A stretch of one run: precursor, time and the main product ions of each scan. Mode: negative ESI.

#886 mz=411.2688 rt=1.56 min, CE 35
89.0513,371
112.9849,999
125.1305,416
176.9664,365
403.9452,360

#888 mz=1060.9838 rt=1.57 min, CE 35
139.0423,650
152.9507,722
178.1172,686
208.8389,867
219.0869,790
284.7767,794
409.9867,734
563.8546,999
724.0368,804

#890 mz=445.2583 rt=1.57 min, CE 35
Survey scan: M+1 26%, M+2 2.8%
68.9952,385
112.9849,999

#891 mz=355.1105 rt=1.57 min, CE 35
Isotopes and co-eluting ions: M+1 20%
68.9952,364
112.9849,999
113.0708,47
114.1460,47
136.9845,68
147.8183,45
148.0587,46
152.8439,60
311.2048,58

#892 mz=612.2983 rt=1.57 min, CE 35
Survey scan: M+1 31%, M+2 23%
91.8786,72
112.9849,999
149.9303,68
172.1223,61
214.1617,69
356.3879,81

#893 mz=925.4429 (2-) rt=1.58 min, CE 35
173.4063,498
360.5741,80
558.2264,69
593.3389,85
594.1925,69
810.3815,71
856.9504,95
861.4418,131
901.9445,117
925.4412,999
1402.2059,85
1404.4637,87
1527.5602,86
1554.4600,84

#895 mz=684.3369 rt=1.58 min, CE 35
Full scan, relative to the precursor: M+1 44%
112.9848,999
114.9412,77
118.9967,88
121.0744,73
271.9158,96
377.7335,98
493.7999,88
513.5618,79

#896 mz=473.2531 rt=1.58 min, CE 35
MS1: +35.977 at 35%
68.9952,311
79.9375,38
112.9849,999
113.1317,38
302.0273,41
312.6697,42
314.7746,39
406.7478,39

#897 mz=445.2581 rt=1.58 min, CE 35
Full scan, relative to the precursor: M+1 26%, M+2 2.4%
68.9952,401
69.9985,24
80.9391,14
84.1002,14
112.9849,999
113.9882,68
114.9892,51
157.0117,14

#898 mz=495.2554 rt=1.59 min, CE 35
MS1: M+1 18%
75.0895,77
84.9623,77
91.0335,82
112.9850,135
118.9034,265
124.9427,90
143.8279,92
162.9813,119
331.2647,146
345.0789,83
491.4261,97
495.2552,999

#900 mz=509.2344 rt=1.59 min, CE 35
72.0938,221
73.9733,180
90.0311,201
92.1069,189
112.9850,349
127.0508,301
251.1307,223
455.8346,204
509.2334,999

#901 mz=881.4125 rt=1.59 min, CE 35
98.0834,83
170.8323,107
220.1705,114
273.9369,123
361.0300,123
361.4014,122
393.4806,116
412.0845,132
432.3550,125
468.3526,137
581.1099,161
814.8691,150
835.3990,267
881.4143,999

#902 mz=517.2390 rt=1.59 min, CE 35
81.0742,16
85.8657,17
112.9849,999
117.1479,16
118.0503,16
225.7441,18
260.1657,16
291.1446,19
307.7888,16
368.0822,16
479.9395,18
492.5050,17
517.2398,210

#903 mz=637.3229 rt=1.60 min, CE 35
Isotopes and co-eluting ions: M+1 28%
86.0466,103
105.9071,130
112.9849,999
135.9471,109
198.7625,118
209.8053,102
229.9332,109
436.5083,123
523.2861,136
591.2863,161
637.3323,371

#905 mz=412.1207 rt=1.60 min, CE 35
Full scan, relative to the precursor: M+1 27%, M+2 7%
68.9952,408
112.9849,999
131.9141,10
253.1218,11
264.8722,11
409.4016,13

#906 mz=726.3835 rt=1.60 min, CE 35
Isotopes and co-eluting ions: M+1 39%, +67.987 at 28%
112.9857,999
180.0315,128
390.3112,134
391.9991,160
432.3997,182
470.8802,139
545.2461,170

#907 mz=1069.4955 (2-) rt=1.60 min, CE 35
173.4011,999
173.4111,929
194.1265,114
318.5794,114
397.2557,127
400.4113,119
574.1884,128
578.1992,115
1005.3698,121
1023.0256,190
1023.4838,371
1069.4961,662
1324.9263,137
1917.4813,145

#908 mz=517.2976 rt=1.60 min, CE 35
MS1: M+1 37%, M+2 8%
112.9849,999
113.9881,78
125.0870,54
261.1192,55
482.2361,106

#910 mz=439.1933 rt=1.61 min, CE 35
65.0553,204
68.9953,287
112.9850,999
200.2163,239
366.0919,209
397.7405,235
439.1923,243

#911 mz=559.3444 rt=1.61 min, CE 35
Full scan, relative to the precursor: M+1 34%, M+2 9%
112.9849,999
113.9884,59
125.0881,30
134.1240,29
388.2322,31
522.2684,64
524.2451,84
524.2819,95

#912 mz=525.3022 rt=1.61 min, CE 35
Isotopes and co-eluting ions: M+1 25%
110.0243,45
112.9849,223
151.0864,48
195.1306,44
214.1549,43
236.8784,46
281.1971,95
283.1763,145
296.7400,50
299.2070,75
418.9063,46
479.2247,153
489.2085,63
525.3026,999

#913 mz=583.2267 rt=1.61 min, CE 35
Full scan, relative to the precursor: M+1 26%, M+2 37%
112.9850,296
127.0506,82
137.0237,80
187.0830,97
222.1236,58
240.1344,93
293.1243,78
297.1552,154
411.1978,89
517.2400,999
529.2408,62
537.2823,81
547.2504,966
583.2279,133

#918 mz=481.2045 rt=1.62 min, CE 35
99.0892,377
106.9224,403
112.9849,999
161.9264,354
312.7773,396
316.7934,376
371.0074,380
411.9878,365

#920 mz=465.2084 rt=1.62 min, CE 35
68.9953,516
71.9477,273
89.0238,999
112.9848,945
133.0497,410
210.8514,320
242.0806,299
321.1720,314
333.0708,377
349.1754,293
357.3793,281
383.8861,335
427.2309,439

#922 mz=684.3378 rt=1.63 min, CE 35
82.9039,94
112.9848,999
156.0688,105
326.1180,107
462.9039,108
530.4974,96
532.4354,118
638.3268,207

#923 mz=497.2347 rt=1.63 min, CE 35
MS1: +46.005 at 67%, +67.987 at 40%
112.9850,875
124.9931,205
165.0673,308
170.0934,170
208.1528,167
229.1292,291
249.1111,172
267.8164,207
359.9283,153
407.2012,202
451.2292,999
453.2079,250
483.0615,164
497.2346,206

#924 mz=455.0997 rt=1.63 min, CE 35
68.9953,152
95.0539,92
112.9850,999
142.0668,95
147.1855,94
214.1190,125
316.7732,112
391.2310,240
409.2169,180
409.2440,205

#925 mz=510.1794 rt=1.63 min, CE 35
93.1175,60
104.9139,65
112.9849,999
113.0139,65
115.9198,66
144.0772,75
233.2886,70
271.1037,70
323.2556,83
427.5196,85
459.9023,64
464.2275,160
468.9383,67

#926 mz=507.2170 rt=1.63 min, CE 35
111.0876,343
112.9851,742
164.1950,361
166.0683,350
168.8385,381
175.0966,759
252.0775,355
401.2751,392
427.1605,340
429.8507,369
457.1535,421
461.2156,999
469.2403,447
479.2624,633

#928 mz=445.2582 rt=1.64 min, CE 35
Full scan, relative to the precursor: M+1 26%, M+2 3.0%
68.9952,338
112.9849,999
118.9919,16
380.9750,86
399.1997,12
399.2343,14

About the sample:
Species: Homo sapiens
Acquired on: Obitrap ID-X Tribrid
Clinical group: deceased body donor
Method: HILIC, negative ESI, metabolomics
Decomposition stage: Skeletonised
Time: 790 days post-mortem
Material: tibial bone
Title: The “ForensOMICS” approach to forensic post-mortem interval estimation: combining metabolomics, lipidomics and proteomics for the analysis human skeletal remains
